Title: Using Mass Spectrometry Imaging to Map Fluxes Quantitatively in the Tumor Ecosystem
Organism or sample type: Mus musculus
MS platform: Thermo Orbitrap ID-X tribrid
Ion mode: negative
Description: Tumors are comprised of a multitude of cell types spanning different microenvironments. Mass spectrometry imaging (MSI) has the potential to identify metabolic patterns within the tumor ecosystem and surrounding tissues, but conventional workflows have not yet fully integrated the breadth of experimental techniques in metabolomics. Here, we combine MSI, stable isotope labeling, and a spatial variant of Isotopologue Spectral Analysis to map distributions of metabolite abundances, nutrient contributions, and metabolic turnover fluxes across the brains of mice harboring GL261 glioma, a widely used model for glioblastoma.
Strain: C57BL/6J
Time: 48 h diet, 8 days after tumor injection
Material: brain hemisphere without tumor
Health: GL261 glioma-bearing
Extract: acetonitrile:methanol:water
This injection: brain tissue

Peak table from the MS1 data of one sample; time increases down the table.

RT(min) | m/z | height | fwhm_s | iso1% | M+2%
9.56 | 111.009 | 2.3e3 | 21 | - | -
9.56 | 256.947 | 2.0e3 | 185 | - | -
9.56 | 196.926 | 1.8e3 | 31 | - | -
9.56 | 116.959 | 1.7e3 | 16 | - | -
9.59 | 194.906 | 2.2e4 | 14 | - | -
9.59 | 87.009 | 5.1e3 | 12 | - | -
9.59 | 275.882 | 4.4e3 | 21 | 18 | -
9.59 | 144.975 | 3.8e3 | 23 | - | -
9.59 | 121.029 | 3.3e3 | 45 | - | -
9.59 | 172.958 | 2.7e3 | 14 | - | -
9.59 | 117.019 | 2.7e3 | 45 | - | -
9.59 | 594.794 | 2.7e3 | 38 | - | -
9.59 | 179.056 | 2.1e3 | 12 | - | -
9.63 | 234.920 | 8.2e3 | 16 | - | -
9.63 | 102.056 | 3.7e3 | 10 | - | -
9.63 | 195.906 | 3.3e3 | 17 | - | -
9.63 | 666.856 | 2.3e3 | 16 | - | -
9.63 | 116.072 | 2.1e3 | 14 | - | -
9.66 | 91.040 | 3.1e3 | 35 | - | -
9.66 | 154.947 | 3.0e3 | 8 | - | -
9.66 | 87.003 | 2.8e3 | 10 | - | -
9.66 | 96.009 | 2.5e3 | 63 | - | -
9.66 | 107.934 | 2.1e3 | 14 | - | -
9.69 | 112.937 | 1.1e4 | 8 | - | -
9.69 | 572.810 | 7.4e3 | 46 | - | -
9.69 | 96.960 | 6.6e3 | 12 | - | -
9.69 | 105.936 | 5.2e3 | 14 | - | -
9.69 | 88.988 | 4.0e3 | 29 | - | -
9.69 | 99.020 | 3.8e3 | 60 | - | -
9.69 | 200.953 | 2.9e3 | 103 | - | -
9.69 | 80.965 | 2.6e3 | 33 | - | -
9.69 | 702.851 | 1.9e3 | 55 | - | -
9.69 | 74.991 | 1.9e3 | 8 | - | -
9.69 | 118.918 | 1.8e3 | 21 | - | -
9.72 | 95.980 | 8.5e3 | 56 | - | -
9.72 | 83.025 | 7.0e3 | 46 | - | -
9.72 | 88.040 | 6.9e3 | 14 | 7 | -
9.72 | 134.047 | 4.8e3 | 83 | - | -
9.72 | 74.025 | 2.6e3 | 8 | - | -
9.76 | 550.833 | 4.4e3 | 29 | - | -
9.76 | 286.057 | 2.4e3 | 8 | - | -
9.76 | 80.963 | 2.2e3 | 31 | - | -
9.79 | 173.494 | 5.3e3 | 19 | - | -
9.79 | 101.061 | 1.8e3 | 48 | - | -
9.82 | 133.014 | 9.0e3 | 16 | - | -
9.82 | 124.040 | 2.5e3 | 19 | - | -
9.82 | 118.918 | 1.7e3 | 8 | - | -
9.85 | 96.977 | 5.0e3 | 19 | - | -
9.85 | 157.949 | 5.0e3 | 8 | - | -
9.85 | 331.099 | 3.7e3 | 12 | - | -
9.85 | 90.971 | 3.6e3 | 12 | - | -
9.85 | 102.056 | 3.3e3 | 17 | - | -
9.85 | 91.040 | 3.0e3 | 12 | - | -
9.85 | 503.051 | 3.0e3 | 10 | - | -
9.85 | 148.040 | 2.7e3 | 21 | - | -
9.85 | 306.065 | 2.0e3 | 10 | - | -
9.85 | 499.036 | 1.7e3 | 12 | - | -
9.89 | 320.062 | 2.1e4 | 12 | 20 | 14
9.89 | 329.093 | 8.8e3 | 12 | - | -
9.89 | 328.089 | 8.5e3 | 12 | - | -
9.89 | 302.052 | 8.0e3 | 10 | 19 | 15
9.89 | 496.027 | 7.4e3 | 12 | 18 | 15
9.89 | 327.086 | 7.2e3 | 12 | - | -
9.89 | 326.083 | 6.8e3 | 12 | - | -
9.89 | 330.096 | 5.7e3 | 10 | - | -
9.89 | 325.079 | 5.7e3 | 10 | - | -
9.89 | 157.123 | 5.3e3 | 27 | - | -
9.89 | 324.076 | 4.5e3 | 12 | - | -
9.89 | 323.073 | 4.4e3 | 12 | - | -
9.89 | 505.057 | 3.0e3 | 12 | - | -
9.89 | 236.920 | 2.9e3 | 121 | - | -
9.89 | 501.044 | 2.7e3 | 10 | - | -
9.89 | 311.082 | 2.7e3 | 10 | - | -
9.89 | 310.079 | 2.5e3 | 10 | - | -
9.89 | 312.086 | 2.5e3 | 10 | - | -
9.89 | 309.075 | 2.5e3 | 10 | - | -
9.89 | 125.900 | 2.4e3 | 14 | - | -
9.89 | 307.068 | 2.4e3 | 10 | - | -
9.89 | 308.072 | 2.4e3 | 12 | - | -
9.89 | 504.054 | 2.3e3 | 12 | - | -
9.89 | 110.025 | 2.1e3 | 25 | - | -
9.89 | 500.041 | 1.9e3 | 12 | - | -
9.89 | 101.061 | 1.8e3 | 14 | - | -
9.89 | 240.052 | 1.7e3 | 10 | - | -
9.92 | 112.986 | 1.5e4 | 270 | - | -
9.92 | 92.022 | 7.8e3 | 60 | - | -
9.92 | 100.986 | 5.9e3 | 31 | - | -
9.92 | 87.009 | 5.3e3 | 25 | - | -
9.92 | 193.026 | 4.4e3 | 16 | - | -
9.92 | 144.975 | 3.7e3 | 37 | - | -
9.92 | 502.046 | 3.0e3 | 12 | - | -
9.92 | 116.035 | 2.3e3 | 62 | - | -
9.92 | 506.060 | 1.9e3 | 12 | - | -
9.92 | 327.839 | 1.7e3 | 37 | - | -
9.95 | 116.928 | 3.2e4 | 8 | - | -
9.95 | 98.025 | 4.3e3 | 37 | - | -
9.95 | 172.958 | 2.6e3 | 21 | - | -
9.95 | 82.030 | 1.7e3 | 87 | - | -
9.98 | 93.001 | 3.3e4 | 51 | - | -
9.98 | 192.023 | 6.2e3 | 33 | - | -
